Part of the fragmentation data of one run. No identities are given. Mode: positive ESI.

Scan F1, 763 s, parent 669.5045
250.9185 (3), 250.9428 (7), 369.0412 (4), 377.9903 (4), 389.9992 (3), 477.9773 (5), 490.8074 (9), 512.8445 (4), 519.9932 (8), 523.8447 (3), 540.0056 (17), 557.8049 (4), 564.7886 (5), 567.6947 (3), 602.0271 (28), 622.0221 (100), 623.0328 (20), 628.5172 (4), 628.9266 (4), 640.9995 (5), 641.5043 (6), 651.9684 (3), 659.9749 (5)

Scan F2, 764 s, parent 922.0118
99.0677 (11), 218.9180 (7), 256.9038 (6), 266.9070 (7), 350.9675 (6), 491.7827 (10), 517.2439 (7), 525.1572 (6), 554.1773 (5), 602.0453 (7), 622.0378 (25), 641.3652 (6), 685.8922 (6), 712.0056 (7), 737.3145 (7), 793.8620 (8), 798.0162 (6), 814.3677 (7), 922.0109 (100)

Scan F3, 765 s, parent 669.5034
203.1113 (5), 247.0407 (5), 250.9419 (5), 264.0862 (4), 350.9426 (6), 372.9013 (5), 374.8477 (5), 384.7772 (6), 413.8389 (7), 443.1607 (5), 448.0977 (5), 520.0289 (5), 523.0987 (6), 540.0085 (7), 558.0107 (5), 562.3627 (7), 579.9873 (5), 582.7163 (6), 588.8149 (5), 602.0255 (51), 603.0133 (10), 608.8807 (6), 622.0282 (100), 623.0331 (37), 624.0436 (10), 641.0059 (8), 642.9725 (5), 648.9852 (7), 657.5230 (5)

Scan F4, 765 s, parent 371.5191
120.9795 (51), 136.9922 (36), 160.9925 (32), 246.9237 (39), 247.9323 (100), 269.9380 (47), 270.9762 (35), 271.9318 (79), 280.9768 (58), 288.9335 (39), 309.9540 (34), 311.9455 (51), 313.9417 (54), 329.9556 (67), 331.9750 (38), 353.9503 (40), 355.9566 (58)

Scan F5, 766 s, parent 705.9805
95.0870 (6), 211.0269 (9), 256.0396 (5), 433.9828 (6), 466.8453 (7), 481.1802 (6), 498.9732 (7), 538.2216 (9), 542.8156 (6), 556.1881 (6), 581.9896 (6), 594.6518 (6), 599.0521 (6), 602.0187 (21), 603.0309 (8), 622.0282 (23), 634.4467 (5), 637.8464 (6), 639.7000 (7), 644.0131 (100), 645.0137 (7), 654.2923 (6), 686.0046 (6), 698.7339 (7), 705.9819 (38)

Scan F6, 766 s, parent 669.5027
158.9329 (6), 201.9892 (4), 214.9214 (4), 266.9285 (4), 292.9414 (4), 320.0075 (7), 369.0093 (4), 459.1253 (4), 471.3613 (5), 498.7538 (6), 515.7552 (5), 522.3285 (5), 530.6917 (4), 530.9866 (4), 538.6895 (5), 539.9950 (22), 556.4113 (4), 580.6633 (5), 581.9976 (8), 593.9640 (4), 602.0240 (54), 603.0457 (6), 621.9729 (6), 622.0308 (100), 623.0303 (12), 641.0031 (13), 657.0115 (5), 657.5459 (4)

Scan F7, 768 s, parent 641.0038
297.9834 (3), 327.1240 (3), 331.0082 (3), 425.1336 (3), 513.6203 (3), 518.0077 (5), 540.0001 (6), 578.9491 (3), 581.6774 (3), 582.0203 (5), 583.0060 (4), 601.9490 (4), 602.0236 (100), 602.0853 (6), 603.0219 (13), 604.0341 (4), 608.6451 (3), 622.0229 (8), 623.1254 (3), 632.9780 (3), 637.9917 (3), 641.0097 (9)

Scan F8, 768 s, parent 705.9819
149.9817 (6), 173.0377 (5), 175.0442 (6), 195.1172 (8), 228.0498 (6), 250.9384 (5), 288.0026 (5), 319.1914 (5), 360.3476 (6), 517.3151 (6), 520.0090 (6), 523.0525 (7), 538.0134 (7), 540.0046 (5), 556.6414 (6), 574.7694 (7), 578.3954 (7), 582.0147 (6), 600.8664 (6), 601.0318 (5), 602.0181 (21), 603.0297 (9), 622.0288 (21), 636.4482 (5), 644.0090 (100), 644.5255 (6), 645.0046 (18), 677.9927 (8), 685.9911 (6), 705.9769 (22)

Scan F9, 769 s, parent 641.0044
141.1280 (2), 183.9561 (2), 191.9523 (3), 298.9955 (3), 312.8805 (3), 331.2184 (3), 337.3491 (2), 343.9722 (2), 477.2233 (3), 478.0011 (2), 519.9886 (2), 538.0375 (3), 540.0034 (6), 545.1736 (2), 559.6479 (2), 582.0106 (7), 602.0231 (100), 603.0286 (17), 604.0291 (5), 622.0380 (6), 637.9531 (2), 641.0027 (13)

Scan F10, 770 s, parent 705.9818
102.9676 (6), 123.1159 (6), 168.9450 (5), 179.0581 (5), 228.9413 (5), 250.9290 (6), 382.0431 (6), 497.3303 (7), 571.9867 (6), 582.0156 (13), 602.0173 (37), 603.0247 (12), 622.0361 (11), 628.0778 (5), 644.0104 (100), 645.0105 (20), 703.9948 (9), 705.9787 (38)

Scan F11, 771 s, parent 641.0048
214.0195 (2), 250.9466 (2), 290.9788 (2), 292.9197 (2), 356.8962 (2), 372.0621 (2), 372.9708 (3), 393.9742 (4), 424.3950 (2), 454.0059 (2), 455.9896 (3), 518.0115 (3), 520.1896 (2), 538.0002 (4), 540.0466 (2), 540.7462 (2), 562.0053 (6), 575.9849 (2), 582.0182 (3), 602.0234 (100), 603.0203 (16), 617.9684 (3), 622.0255 (7), 637.9767 (5), 641.0068 (8)

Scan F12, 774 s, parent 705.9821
132.9676 (4), 270.9745 (4), 290.0237 (4), 460.4260 (4), 477.1878 (5), 538.0060 (6), 540.0201 (6), 562.0251 (5), 582.0073 (6), 585.7197 (4), 586.7376 (4), 594.7635 (4), 602.0190 (32), 617.8936 (4), 619.9647 (5), 622.0057 (9), 622.0447 (9), 628.5620 (5), 639.9955 (5), 644.0125 (100), 645.0112 (11), 670.0141 (4), 680.9953 (4), 685.9650 (9), 705.9822 (29)

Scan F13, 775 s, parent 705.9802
102.9728 (5), 223.0475 (6), 228.9298 (4), 316.9406 (6), 338.1919 (5), 455.9706 (5), 540.0245 (4), 582.0148 (8), 582.9999 (5), 592.6750 (5), 595.9769 (6), 599.9554 (5), 602.0219 (25), 603.0176 (6), 604.8458 (5), 622.0302 (24), 643.9436 (7), 644.0089 (100), 645.0116 (19), 645.0788 (6), 665.9791 (6), 685.9698 (5), 687.9824 (6), 704.0066 (6), 705.9727 (41)

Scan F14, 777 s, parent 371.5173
100.9669 (95), 163.1474 (71), 268.9848 (78), 270.9312 (69), 279.9163 (70), 289.9793 (91), 297.0000 (77), 307.9908 (100), 324.6965 (73), 329.9994 (80), 331.2038 (72), 351.9495 (69)

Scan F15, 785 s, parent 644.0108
145.0036 (6), 207.9853 (7), 277.9254 (4), 290.9242 (5), 291.9324 (4), 310.9840 (5), 332.9463 (6), 361.2157 (5), 366.8453 (4), 391.9812 (5), 414.9821 (5), 435.9234 (4), 435.9880 (9), 451.1871 (5), 455.9876 (11), 457.9779 (9), 477.9920 (5), 518.0038 (10), 538.0176 (12), 540.0266 (10), 542.0119 (9), 562.0022 (5), 563.0154 (6), 582.0142 (11), 602.0251 (100), 603.0181 (13), 604.0349 (7), 617.9623 (5), 619.9599 (7), 620.9746 (6), 622.0293 (6), 623.0328 (5), 637.9778 (13), 639.9677 (7), 644.0101 (75)

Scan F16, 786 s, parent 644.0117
99.9946 (4), 147.9504 (6), 156.9989 (4), 186.9767 (5), 204.1465 (6), 204.9729 (6), 248.9107 (4), 286.9280 (4), 299.1827 (5), 309.1160 (4), 312.9855 (4), 331.9557 (4), 337.2025 (6), 339.2267 (5), 345.1961 (4), 346.1756 (4), 373.9728 (4), 436.0621 (6), 455.9829 (5), 479.9846 (4), 517.9845 (6), 519.0137 (5), 540.0070 (10), 542.0060 (8), 582.0292 (13), 602.0211 (100), 602.3652 (5), 603.0201 (17), 604.0026 (5), 622.0186 (5), 637.9698 (8), 639.9559 (4), 640.0027 (5), 644.0103 (88)

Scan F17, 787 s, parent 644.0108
142.0000 (5), 202.9791 (5), 204.9783 (10), 233.0054 (6), 270.0017 (5), 311.9520 (5), 415.9919 (5), 450.8297 (5), 455.9747 (5), 455.9979 (6), 457.9710 (5), 483.7637 (5), 497.9988 (6), 498.7269 (5), 521.0026 (5), 537.9999 (8), 540.0018 (9), 542.0071 (8), 562.0109 (7), 580.3701 (6), 582.0170 (12), 601.9683 (8), 602.0225 (100), 603.0249 (22), 617.9827 (6), 619.9617 (5), 631.9937 (5), 637.9734 (5), 639.9719 (8), 641.0005 (6), 641.9731 (5), 642.0080 (5), 644.0115 (65)

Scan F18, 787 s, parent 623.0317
269.9363 (4), 289.9443 (6), 291.9408 (4), 329.9595 (4), 331.9536 (13), 351.9593 (8), 353.9549 (4), 373.9648 (4), 393.9694 (23), 395.9625 (4), 413.9751 (14), 415.9721 (13), 455.9860 (19), 457.9816 (5), 475.9927 (23), 477.9889 (36), 478.9880 (5), 540.0064 (100), 541.0095 (12), 558.0168 (32), 559.0192 (4), 623.0310 (100)

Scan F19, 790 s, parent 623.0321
125.9923 (4), 269.9374 (4), 287.9470 (4), 289.9436 (7), 290.9272 (4), 291.9380 (4), 331.9537 (14), 333.9488 (5), 349.9643 (3), 351.9601 (8), 353.9548 (5), 373.9635 (6), 393.9694 (24), 395.9652 (5), 413.9756 (15), 415.9727 (14), 455.9864 (21), 457.9839 (8), 475.9929 (24), 477.9894 (38), 478.9855 (5), 494.0036 (4), 540.0062 (100), 541.0087 (13), 558.0167 (35), 559.0161 (4), 623.0327 (92)

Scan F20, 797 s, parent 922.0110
185.0117 (5), 220.8837 (4), 274.8995 (4), 302.1472 (4), 453.9550 (4), 500.6637 (4), 559.5491 (5), 622.0264 (17), 643.9253 (4), 647.1224 (4), 677.9808 (4), 705.9927 (5), 922.0169 (100)

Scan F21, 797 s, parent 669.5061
204.9716 (5), 306.1275 (5), 485.8829 (5), 499.9885 (5), 519.9943 (7), 535.1459 (6), 538.9979 (5), 539.1144 (5), 540.0107 (13), 541.2943 (5), 542.0224 (5), 558.0004 (6), 602.0214 (26), 603.9555 (6), 622.0327 (100), 623.0273 (24), 624.0182 (5), 629.2612 (5), 641.0082 (5), 641.5002 (7)

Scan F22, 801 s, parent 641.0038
280.9805 (5), 289.9902 (5), 395.1581 (4), 434.9738 (4), 537.9996 (6), 539.9982 (10), 542.0054 (4), 562.0192 (5), 570.7133 (6), 575.9533 (4), 582.0083 (6), 582.9537 (5), 601.9445 (4), 602.0204 (100), 603.0298 (27), 617.9709 (5), 622.0363 (5), 640.9990 (19)

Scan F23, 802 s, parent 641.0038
232.9207 (4), 310.9939 (3), 330.9935 (5), 331.9536 (5), 351.9305 (3), 372.9677 (3), 393.9832 (3), 479.9896 (3), 517.9998 (5), 525.0132 (3), 538.0284 (5), 540.0093 (7), 542.0144 (5), 582.0128 (6), 602.0250 (100), 603.0281 (11), 631.0037 (3), 640.9969 (6)

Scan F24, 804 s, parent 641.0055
211.9367 (5), 229.0520 (5), 249.1001 (5), 267.0586 (5), 345.0876 (5), 448.9101 (5), 471.0540 (7), 477.9902 (5), 500.0046 (5), 517.9944 (6), 520.0071 (7), 522.0231 (5), 540.0129 (14), 541.9992 (5), 582.0176 (5), 602.0260 (100), 602.9210 (4), 603.0280 (29), 619.9592 (4), 638.9847 (5), 641.0112 (13)

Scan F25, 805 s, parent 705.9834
102.9747 (6), 248.9729 (6), 435.9763 (13), 455.9755 (7), 526.7952 (6), 556.8460 (6), 582.0187 (9), 583.0377 (6), 602.0230 (50), 603.0166 (6), 622.0280 (6), 644.0143 (100), 644.9951 (8), 657.9760 (10), 685.9818 (8), 686.9807 (5), 705.9794 (57)

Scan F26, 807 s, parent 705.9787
161.0081 (6), 198.0166 (5), 248.9839 (6), 313.1703 (6), 330.2107 (6), 331.2264 (6), 478.9429 (5), 515.9390 (6), 540.0021 (7), 581.9608 (9), 582.0273 (12), 602.0194 (52), 603.0259 (6), 622.0234 (12), 623.0153 (6), 637.9336 (5), 644.0143 (100), 645.0271 (11), 646.0131 (5), 685.9755 (6), 705.9825 (48)

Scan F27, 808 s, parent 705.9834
207.0991 (6), 208.0511 (6), 371.9589 (5), 518.0238 (14), 529.9459 (7), 571.9525 (8), 573.9602 (6), 582.0137 (14), 597.9542 (8), 601.9426 (8), 602.0237 (46), 603.0317 (7), 622.0336 (14), 623.0555 (6), 641.9968 (5), 643.8633 (7), 644.0101 (100), 645.0206 (18), 653.8408 (8), 685.9916 (6), 703.9195 (6), 705.9869 (42)

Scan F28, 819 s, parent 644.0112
219.0912 (5), 246.9890 (5), 287.9464 (7), 290.9224 (5), 295.0084 (5), 311.9645 (9), 336.9449 (5), 371.9458 (5), 373.9583 (8), 393.9557 (5), 416.9725 (5), 435.9868 (5), 501.9991 (7), 518.0058 (10), 520.0005 (10), 521.9988 (6), 538.0193 (17), 563.7223 (5), 582.0178 (13), 602.0184 (83), 603.0049 (8), 603.0381 (9), 604.0269 (9), 637.9799 (10), 644.0084 (100)

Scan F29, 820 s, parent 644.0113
247.9305 (5), 286.9575 (5), 331.9521 (7), 349.0129 (6), 350.9407 (5), 390.9066 (5), 393.9698 (6), 435.9678 (5), 439.9976 (4), 456.0095 (6), 471.9410 (5), 518.9950 (5), 527.1480 (5), 539.9910 (6), 541.0059 (6), 542.0012 (5), 597.9678 (7), 601.9626 (7), 602.0214 (100), 603.0246 (11), 604.0521 (6), 619.9885 (7), 622.0133 (7), 623.0226 (5), 637.8917 (4), 639.9692 (6), 641.0179 (6), 644.0147 (68)

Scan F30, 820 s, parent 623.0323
125.9919 (4), 287.9482 (5), 289.9429 (6), 291.9394 (4), 329.9552 (4), 331.9547 (8), 351.9622 (7), 353.9580 (4), 393.9705 (22), 413.9767 (12), 415.9732 (12), 455.9882 (19), 457.9835 (6), 475.9942 (20), 477.9897 (36), 478.9886 (4), 540.0070 (94), 541.0101 (11), 558.0170 (32), 559.0210 (4), 623.0319 (100)

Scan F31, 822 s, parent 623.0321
269.9361 (4), 287.9467 (4), 289.9436 (7), 290.9266 (5), 291.9388 (3), 309.9509 (4), 311.9477 (4), 329.9580 (4), 331.9532 (11), 351.9597 (10), 353.9572 (5), 373.9636 (5), 393.9697 (24), 395.9670 (4), 413.9758 (15), 415.9718 (14), 455.9864 (21), 457.9830 (7), 475.9933 (22), 477.9889 (40), 478.9902 (4), 540.0058 (100), 541.0092 (13), 558.0165 (35), 623.0319 (90)

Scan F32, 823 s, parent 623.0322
269.9370 (4), 287.9474 (5), 289.9425 (8), 290.9277 (4), 291.9391 (4), 311.9471 (4), 329.9578 (5), 331.9540 (13), 351.9596 (11), 353.9567 (5), 373.9635 (5), 393.9703 (21), 395.9631 (4), 413.9771 (15), 415.9726 (13), 455.9876 (18), 457.9846 (6), 475.9936 (24), 477.9895 (38), 478.9876 (5), 540.0057 (100), 541.0091 (13), 558.0173 (33), 623.0328 (95)

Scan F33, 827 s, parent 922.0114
222.9164 (6), 301.1354 (4), 480.8285 (4), 622.0232 (5), 677.9603 (3), 713.9789 (4), 922.0126 (100)

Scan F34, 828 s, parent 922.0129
185.0457 (5), 247.9299 (6), 263.1475 (6), 273.8614 (6), 294.9089 (6), 319.1914 (6), 602.0235 (7), 622.0206 (6), 685.8030 (6), 695.9416 (6), 713.9699 (7), 763.8849 (6), 789.9964 (13), 922.0185 (100)

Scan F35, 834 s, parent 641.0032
274.9360 (5), 290.9232 (4), 443.4827 (4), 455.9867 (7), 502.0060 (4), 538.0215 (7), 553.0272 (4), 561.9982 (7), 581.9786 (5), 582.0290 (8), 601.0249 (4), 601.9199 (4), 601.9615 (6), 602.0223 (100), 603.0173 (19), 604.0352 (8), 637.9732 (5), 641.0094 (6)

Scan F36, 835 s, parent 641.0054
145.0174 (4), 168.0023 (4), 195.9319 (4), 226.9617 (4), 307.8806 (4), 375.9054 (4), 455.9884 (8), 477.9807 (4), 540.0074 (5), 562.0007 (7), 562.0372 (5), 582.0222 (17), 602.0240 (100), 602.9679 (4), 603.0252 (13), 620.9727 (4), 640.9964 (4)

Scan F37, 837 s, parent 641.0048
127.0005 (5), 248.9761 (4), 338.1989 (4), 352.7847 (4), 435.9864 (4), 517.9974 (4), 540.0051 (8), 555.7966 (4), 562.0213 (5), 582.0214 (10), 601.9335 (4), 602.0219 (100), 603.0233 (17), 630.9933 (4), 641.0062 (11)

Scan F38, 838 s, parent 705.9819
189.0164 (5), 357.2290 (5), 518.0098 (6), 537.8912 (5), 582.0084 (18), 602.0220 (56), 603.0118 (6), 617.9216 (5), 622.0242 (10), 637.2372 (5), 644.0123 (100), 644.9563 (6), 645.0200 (10), 646.0121 (6), 685.9696 (15), 705.9915 (41)

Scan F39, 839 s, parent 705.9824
165.0016 (6), 184.9675 (8), 341.0002 (6), 374.0157 (8), 393.9662 (7), 537.9917 (6), 538.0331 (7), 540.0151 (6), 582.0147 (12), 597.9749 (5), 602.0246 (37), 603.0364 (12), 622.0178 (10), 643.7950 (6), 644.0137 (100), 645.0137 (21), 665.9088 (7), 685.9814 (14), 693.9586 (6), 705.9901 (34)

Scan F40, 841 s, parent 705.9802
330.9128 (5), 368.9224 (5), 427.0344 (5), 542.0182 (7), 582.0178 (13), 602.0261 (50), 637.9758 (7), 644.0099 (100), 645.0289 (17), 645.9943 (5), 685.9797 (19), 705.9832 (45)

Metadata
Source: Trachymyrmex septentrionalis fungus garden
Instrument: maXis
Sample: material: fungus garden; method: C18 reversed phase, ESI positive, maXis Q-TOF; extract: dichloromethane:methanol 2:1
Dataset: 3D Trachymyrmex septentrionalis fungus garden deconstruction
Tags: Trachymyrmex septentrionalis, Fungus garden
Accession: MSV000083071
